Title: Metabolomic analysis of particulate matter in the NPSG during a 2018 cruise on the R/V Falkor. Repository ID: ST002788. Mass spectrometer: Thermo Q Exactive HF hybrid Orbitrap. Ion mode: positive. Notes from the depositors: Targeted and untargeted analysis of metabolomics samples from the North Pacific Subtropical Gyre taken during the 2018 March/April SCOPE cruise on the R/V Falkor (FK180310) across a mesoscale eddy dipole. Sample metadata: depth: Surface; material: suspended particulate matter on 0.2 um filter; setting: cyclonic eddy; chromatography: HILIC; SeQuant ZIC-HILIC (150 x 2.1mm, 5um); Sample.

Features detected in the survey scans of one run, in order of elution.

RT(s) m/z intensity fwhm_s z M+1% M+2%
295 83.086 5.2e4 22 - - -
296 197.009 4.9e4 13 - - -
298 462.270 5.7e4 14 - - -
298 235.133 5.5e4 17 - - -
298 193.086 5.1e4 5 - - -
298 166.071 4.9e4 7 - - -
298 167.154 4.6e4 6 - - -
299 214.144 8.5e4 486 - - -
299 340.197 7.2e4 81 - - -
299 236.149 6.0e4 18 - - -
299 142.086 5.8e4 42 - - -
299 268.155 5.7e4 11 - - -
299 153.102 5.7e4 24 - - -
299 240.142 4.9e4 5 - - -
299 476.286 4.9e4 13 - - -
300 165.062 6.1e4 25 - - -
300 130.050 5.2e4 6 - - -
300 315.301 4.5e4 9 - - -
301 494.296 5.2e4 9 - - -
301 410.275 4.7e4 5 - - -
302 101.071 4.2e4 13 - - -
303 85.077 5.0e4 5 - - -
304 130.159 2.8e5 28 - - -
304 374.254 6.4e4 13 - - -
304 126.041 6.0e4 32 - - -
304 274.129 5.3e4 11 - - -
304 90.056 5.2e4 34 - - -
304 137.107 5.0e4 18 - - -
304 149.082 4.8e4 8 - - -
306 70.066 7.1e4 59 - - -
306 338.181 6.0e4 41 - - -
306 452.249 6.0e4 32 - - -
307 313.045 6.7e4 21 - - -
307 448.291 5.8e4 12 - - -
307 258.170 5.8e4 11 - - -
307 97.102 5.6e4 9 - - -
307 193.086 5.6e4 6 - - -
307 87.056 5.0e4 11 - - -
307 111.067 4.5e4 8 - - -
308 285.030 9.5e4 321 - - -
308 158.101 8.1e4 19 - - -
308 222.149 6.2e4 31 - - -
308 77.073 5.9e4 15 - - -
308 205.122 5.2e4 10 - - -
309 253.106 4.9e4 9 - - -
310 297.132 5.8e4 12 - - -
311 223.097 5.8e4 10 - - -
311 324.166 4.7e4 9 - - -
312 151.144 2.2e5 14 - - -
312 86.097 1.6e5 25 - - -
312 183.138 9.5e4 476 - - -
312 335.190 8.8e4 469 - - -
312 429.005 7.3e4 12 - - -
312 256.155 6.6e4 7 - - -
312 394.207 6.2e4 16 - - -
312 265.144 6.2e4 17 - - -
312 341.158 5.7e4 13 - - -
312 124.038 4.8e4 22 - - -
313 401.125 2.3e5 13 - - -
313 326.056 1.5e5 16 - - -
313 384.110 1.0e5 20 - - -
313 283.116 6.1e4 29 - - -
313 172.116 5.4e4 16 - - -
313 259.154 5.3e4 4 - - -
313 323.188 5.1e4 8 - - -
313 136.076 6.7e4 81 - - -
313 336.326 6.5e4 12 - - -
313 313.144 5.8e4 21 - - -
313 362.254 5.4e4 13 - - -
313 393.231 5.4e4 5 - - -
314 196.064 1.1e5 17 - - -
314 281.138 6.0e4 11 - - -
314 281.175 6.0e4 9 - - -
314 230.175 6.0e4 29 - - -
314 339.180 5.0e4 13 - - -
314 88.040 4.8e4 30 - - -
315 325.164 6.4e4 42 - - -
315 454.265 5.7e4 6 - - -
316 466.265 6.7e4 29 - - -
316 244.191 6.1e4 44 - - -
316 166.071 4.4e4 6 - - -
317 198.113 6.7e4 52 - - -
318 140.107 5.7e4 14 - - -
319 90.056 6.4e4 10 - - -
320 248.186 5.5e4 6 - - -
321 122.071 7.0e4 41 - - -
321 71.050 6.2e4 25 - - -
322 116.052 2.3e5 16 - - -
322 182.118 9.2e4 35 - - -
322 106.066 7.1e4 175 - - -
322 130.050 7.1e4 27 - - -
322 251.985 6.7e4 139 - - -
322 101.108 6.4e4 14 - - -
322 99.081 2.2e5 480 - - -
322 228.092 1.6e5 12 - - -
322 292.139 1.0e5 420 - - -
322 189.124 9.5e4 21 - - -
322 310.311 6.9e4 18 - - -
322 231.116 6.8e4 73 - - -
322 149.117 6.4e4 11 - - -
322 140.079 5.8e4 26 - - -
322 214.108 5.5e4 5 - - -
323 233.090 2.5e5 11 - - -
323 99.025 5.7e4 7 - - -
323 199.042 4.9e4 15 - - -
323 104.107 4.8e4 6 - - -
324 95.025 1.6e5 483 - - -
324 165.128 1.0e5 391 - - -
324 139.030 1.0e5 23 - - -
324 284.149 6.6e4 6 - - -
324 343.212 6.6e4 6 - - -
324 244.118 6.4e4 9 - - -
324 85.029 5.8e4 29 - - -
324 369.229 4.7e4 10 - - -
325 275.149 9.0e4 443 - - -
326 94.546 2.5e5 19 - - -
326 175.112 7.7e4 404 - - -
326 125.045 7.4e4 108 - - -
326 394.207 7.2e4 6 - - -
327 197.117 2.8e5 391 - - -
327 111.044 2.3e5 491 - - -
327 133.102 1.0e5 48 - - -
327 141.054 7.9e4 44 - - -
327 220.118 7.1e4 39 - - -
327 288.144 6.5e4 11 - - -
327 243.159 6.4e4 9 - - -
327 406.207 6.0e4 44 - - -
328 206.121 1.5e5 21 - - -
328 137.027 7.3e4 26 - - -
328 244.191 7.2e4 34 - - -
328 93.041 6.3e4 38 - - -
328 448.291 5.4e4 7 - - -
328 256.155 5.2e4 6 - - -
329 319.195 7.2e4 29 - - -
329 232.191 6.5e4 6 - - -
329 281.175 6.4e4 5 - - -
329 354.051 5.6e4 12 - - -
331 126.092 5.0e4 9 - - -
332 255.123 1.6e5 410 - - -
332 223.096 6.8e4 9 - - -
332 227.091 5.7e4 15 - - -
332 250.129 1.4e5 340 - - -
332 119.992 7.6e4 13 - - -
332 313.044 6.1e4 21 - - -
333 183.077 1.3e5 24 - - -
333 390.212 1.1e5 423 - - -
333 191.107 9.1e4 380 - - -
333 185.154 7.7e4 379 - - -
333 307.194 6.5e4 15 - - -
333 207.124 5.0e4 5 - - -
334 274.165 2.1e5 429 - - -
334 341.196 1.2e5 270 - - -
334 166.071 8.4e4 16 - - -
334 187.144 6.9e4 26 - - -
335 98.061 9.4e4 445 - - -
336 299.149 1.0e5 402 - - -
336 103.956 8.8e4 408 - - -
336 494.296 8.0e4 15 - - -
337 242.150 1.5e5 25 - - -
337 239.164 1.2e5 320 - - -
337 315.180 9.7e4 333 - - -
337 154.123 9.7e4 424 - - -
337 327.180 9.7e4 380 - - -
337 179.143 9.5e4 439 - - -
337 329.196 7.6e4 26 - - -
337 236.149 7.1e4 27 - - -
337 406.207 6.7e4 41 - - -
338 118.123 2.7e5 17 - - -
338 246.170 2.4e5 403 - - -
338 223.133 1.5e5 478 - - -
338 112.084 1.1e5 449 - - -
338 313.164 1.0e5 370 - - -
338 237.112 7.1e4 13 - - -
338 420.223 6.5e4 17 - - -
338 321.210 5.9e4 44 - - -
338 339.180 5.4e4 10 - - -
339 352.197 1.6e5 267 - - -
339 152.107 1.3e5 434 - - -
339 169.134 1.3e5 472 - - -
339 434.239 1.1e5 194 - - -
339 354.212 8.0e4 78 - - -
339 394.207 7.5e4 9 - - -
339 237.911 5.2e4 11 - - -
340 373.094 1.3e5 162 - - -
340 91.030 1.1e5 448 - - -
340 381.231 8.8e4 63 - - -
340 143.107 7.1e4 186 - - -
340 183.113 7.1e4 68 - - -
340 354.051 6.8e4 19 - - -
340 113.071 6.6e4 17 - - -
340 446.275 5.6e4 8 - - -
340 140.068 5.4e4 6 - - -
341 267.159 1.5e5 409 - - -
341 118.052 7.1e4 8 - - -
342 152.057 2.0e5 20 - - -
342 185.117 1.9e5 451 - - -
342 239.128 1.8e5 472 - - -
342 364.197 1.7e5 410 - - -
342 145.986 1.4e5 225 - - -
342 294.155 1.1e5 409 - - -
342 329.158 1.0e5 228 - - -
342 336.238 9.6e4 41 - - -
342 297.170 9.5e4 414 - - -
342 247.167 8.5e4 52 - - -
342 268.104 7.2e4 16 - - -
342 410.275 6.8e4 13 - - -
342 64.017 6.0e4 19 - - -
342 274.129 5.6e4 12 - - -
343 241.144 2.2e5 475 - - -
343 301.165 1.8e5 378 - - -
343 253.144 1.8e5 389 - - -
343 195.102 1.6e5 452 - - -
343 217.107 1.6e5 421 - - -
343 408.223 1.5e5 410 - - -
343 225.149 1.3e5 230 - - -
343 245.139 1.2e5 167 - - -
343 311.185 1.1e5 418 - - -
343 151.148 1.1e5 430 - - -
343 331.175 9.9e4 273 - - -
343 376.197 8.7e4 363 - - -
343 411.989 8.1e4 17 - - -
343 340.197 7.9e4 20 - - -
343 319.195 7.1e4 32 - - -
343 271.191 6.8e4 30 - - -
343 284.149 6.2e4 6 - - -
343 311.147 6.1e4 14 - - -
343 214.107 5.8e4 11 - - -
343 448.291 5.8e4 18 - - -
343 215.164 1.5e5 367 - - -
343 285.170 1.5e5 391 - - -
343 197.154 1.4e5 342 - - -
343 271.117 9.7e4 50 - - -
343 357.191 8.8e4 282 - - -
343 221.117 8.6e4 399 - - -
343 125.045 8.5e4 11 - - -
343 149.133 8.3e4 325 - - -
343 343.174 7.5e4 243 - - -
343 243.160 7.4e4 9 - - -
343 258.170 6.9e4 16 - - -
343 60.065 6.0e4 18 - - -
343 102.056 5.6e4 25 - - -
344 392.228 2.8e5 409 - - -
344 276.144 2.5e5 456 - - -
344 123.103 2.4e5 17 - - -
344 176.139 2.2e5 18 - - -
344 368.228 1.9e5 251 1 39 -
344 87.094 1.6e5 21 - - -
344 350.181 1.4e5 60 - - -
344 235.165 1.3e5 11 - - -
344 196.133 1.0e5 434 - - -
344 266.223 9.3e4 483 - - -
344 167.143 8.4e4 366 - - -
344 295.190 8.1e4 307 - - -
344 227.333 8.0e4 6 - - -
344 299.185 7.8e4 264 - - -
344 221.154 7.7e4 20 - - -
344 158.101 7.3e4 16 - - -
344 476.286 6.9e4 10 - - -
344 343.212 6.2e4 22 - - -
344 142.055 5.9e4 5 - - -
345 339.345 2.8e5 445 - - -
345 117.756 2.3e5 12 - - -
345 118.419 2.2e5 10 - - -
345 126.105 1.5e5 15 - - -
345 147.117 1.3e5 215 - - -
345 310.186 1.1e5 348 - - -
345 225.207 1.0e5 250 - - -
345 225.123 9.1e4 245 - - -
345 338.181 8.7e4 79 - - -
345 130.050 8.5e4 45 - - -
345 278.196 7.9e4 21 - - -
345 396.037 7.2e4 18 - - -
345 122.071 6.9e4 11 - - -
345 231.116 6.8e4 16 - - -
346 94.547 1.7e5 8 - - -
346 117.991 1.4e5 16 - - -
346 118.154 1.2e5 12 - - -
346 71.050 6.1e4 7 - - -
346 121.094 5.9e4 13 - - -
347 285.133 9.8e4 393 - - -
347 260.186 7.9e4 78 - - -
347 336.166 6.4e4 16 - - -
347 394.208 5.7e4 9 - - -
348 378.213 2.6e5 439 - - -
348 180.052 1.6e5 25 - - -
348 289.165 8.1e4 347 - - -
348 363.221 7.7e4 17 - - -
348 281.175 6.7e4 22 - - -
348 140.107 6.5e4 6 - - -
349 229.107 1.3e5 336 - - -
349 273.133 1.3e5 324 - - -
349 259.154 7.0e4 29 - - -
349 362.181 6.5e4 42 - - -
349 251.985 6.3e4 14 - - -
350 124.084 2.4e5 479 - - -
350 466.265 8.4e4 30 - - -
350 240.123 8.3e4 122 - - -
350 362.254 7.0e4 33 - - -
350 268.155 6.5e4 13 - - -
350 288.144 5.9e4 12 - - -
350 96.089 5.9e4 11 - - -
350 166.071 5.7e4 8 - - -
351 269.138 1.7e5 423 - - -
351 241.155 1.1e5 410 - - -
351 464.286 6.8e4 21 - - -
351 284.150 5.9e4 12 - - -
352 212.128 2.2e5 206 - - -
352 260.150 1.9e5 464 - - -
352 332.170 1.1e5 438 - - -
352 152.082 7.6e4 5 - - -
352 358.222 6.8e4 56 - - -
352 239.022 5.7e4 14 - - -
352 232.191 5.6e4 11 - - -
353 276.196 2.6e5 446 - - -
353 283.154 1.5e5 446 - - -
353 242.139 1.2e5 448 - - -
353 448.254 1.0e5 105 - - -
353 269.088 9.4e4 24 - - -
353 192.102 8.2e4 71 - - -
353 420.223 7.9e4 33 - - -
353 297.050 7.6e4 62 - - -
353 101.080 6.6e4 22 - - -
353 291.070 6.6e4 13 - - -
353 323.188 6.0e4 10 - - -
353 240.143 5.4e4 8 - - -
354 163.112 1.1e5 474 - - -
354 381.231 6.5e4 30 - - -
356 222.134 1.3e5 25 - - -
356 141.054 8.3e4 21 - - -
357 173.081 7.9e4 284 - - -
358 97.077 2.7e5 16 - - -
358 140.082 2.7e5 5 - - -
358 181.170 2.4e5 425 - - -
358 367.094 2.2e5 5 - - -
358 280.264 2.1e5 12 - - -
358 113.071 2.0e5 5 - - -
358 110.072 1.9e5 332 - - -
358 336.326 1.5e5 10 - - -
358 274.274 1.4e5 11 - - -
358 95.050 1.4e5 29 - - -
358 122.071 1.2e5 8 - - -
358 209.154 1.0e5 405 - - -
358 139.123 1.0e5 132 - - -
358 253.180 9.2e4 390 - - -
358 83.050 8.9e4 142 - - -
358 143.107 8.6e4 52 - - -
358 318.155 8.5e4 364 - - -
358 283.116 7.7e4 22 - - -
358 411.990 7.0e4 9 - - -
358 139.087 6.5e4 228 - - -
358 128.954 6.5e4 8 - - -
358 90.056 6.4e4 10 - - -
358 198.088 5.9e4 17 - - -
359 167.071 2.0e5 462 - - -
359 251.164 8.7e4 398 - - -
359 127.112 6.6e4 42 - - -
360 149.133 7.3e4 155 - - -
361 164.057 2.8e5 25 - - -
361 136.051 2.6e5 21 - - -
361 150.058 2.2e5 20 - - -
361 143.070 9.8e4 421 - - -
361 452.249 5.4e4 10 - - -
361 454.265 5.4e4 11 - - -
361 369.229 4.9e4 5 - - -
362 70.066 7.1e4 36 - - -
362 93.041 6.6e4 27 - - -
362 107.072 6.3e4 17 - - -
362 244.118 5.9e4 32 - - -
364 182.118 4.7e4 7 - - -
365 93.138 6.7e4 13 - - -
365 329.196 5.5e4 6 - - -
365 281.138 5.3e4 9 - - -
365 224.128 9.9e4 467 - - -
365 172.133 7.9e4 74 - - -
365 110.105 5.1e4 14 - - -
365 315.144 4.7e4 7 - - -
366 190.108 2.4e5 235 - - -
366 139.143 2.1e5 22 - - -
366 153.102 8.3e4 79 - - -
366 184.105 8.2e4 79 - - -
366 232.118 7.9e4 126 - - -
366 262.176 7.4e4 14 - - -
366 119.069 7.0e4 41 - - -
366 96.089 6.9e4 37 - - -
366 240.123 6.0e4 6 - - -
366 267.122 5.8e4 15 - - -
366 232.191 5.7e4 7 - - -
366 313.144 5.7e4 15 - - -
366 223.097 5.4e4 14 - - -
366 307.194 5.2e4 8 - - -
366 341.159 5.2e4 12 - - -
367 94.546 2.6e5 38 - - -
367 125.082 1.6e5 156 - - -
367 259.118 8.8e4 148 - - -
367 331.175 6.9e4 74 - - -
367 138.137 6.8e4 16 - - -
367 237.112 6.2e4 7 - - -
367 149.060 6.0e4 46 - - -
367 126.092 5.7e4 8 - - -
367 140.107 5.5e4 24 - - -
